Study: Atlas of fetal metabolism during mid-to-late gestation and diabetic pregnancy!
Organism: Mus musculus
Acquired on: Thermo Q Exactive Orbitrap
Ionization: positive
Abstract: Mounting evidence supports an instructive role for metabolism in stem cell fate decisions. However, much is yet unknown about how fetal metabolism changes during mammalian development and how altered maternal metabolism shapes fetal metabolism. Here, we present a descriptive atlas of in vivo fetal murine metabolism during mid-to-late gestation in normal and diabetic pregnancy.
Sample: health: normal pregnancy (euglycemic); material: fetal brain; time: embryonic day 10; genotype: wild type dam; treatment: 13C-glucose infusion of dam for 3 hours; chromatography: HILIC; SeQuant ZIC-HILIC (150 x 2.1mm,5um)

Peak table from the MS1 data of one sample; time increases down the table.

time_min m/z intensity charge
6.78 210.0965 9.0e4 -
6.78 212.1359 8.0e4 -
6.78 239.1227 7.5e4 -
6.78 120.0468 7.2e4 -
6.78 84.0447 6.8e4 -
6.78 286.1134 6.6e4 -
6.78 282.1173 6.4e4 -
6.78 212.0778 5.7e4 -
6.78 129.0544 5.6e4 -
6.78 147.0647 5.6e4 -
6.78 186.0960 4.2e4 -
6.78 244.1170 4.0e4 -
6.78 208.0633 4.0e4 -
6.78 220.0632 3.7e4 -
6.78 116.1433 3.6e4 -
6.78 170.1169 3.2e4 -
6.78 176.1276 3.1e4 -
6.78 253.1104 2.9e4 -
6.78 111.0441 2.8e4 -
6.78 346.1230 2.6e4 -
6.78 234.0964 2.6e4 -
6.78 760.5803 2.5e4 -
6.78 171.1374 2.0e4 -
6.78 141.0905 1.9e4 -
6.78 213.1590 1.7e4 -
6.84 193.0942 2.0e5 -
6.84 223.0804 1.6e5 -
6.84 233.0623 1.5e5 -
6.84 213.0937 1.4e5 -
6.84 198.0424 1.2e5 -
6.84 181.0327 8.9e4 -
6.84 260.0730 8.4e4 -
6.84 155.0422 8.0e4 -
6.84 219.0968 7.7e4 -
6.84 209.0682 7.7e4 -
6.84 245.1123 6.3e4 -
6.84 401.1750 6.2e4 -
6.84 228.1950 6.2e4 -
6.84 158.0807 5.7e4 -
6.84 228.1222 5.5e4 -
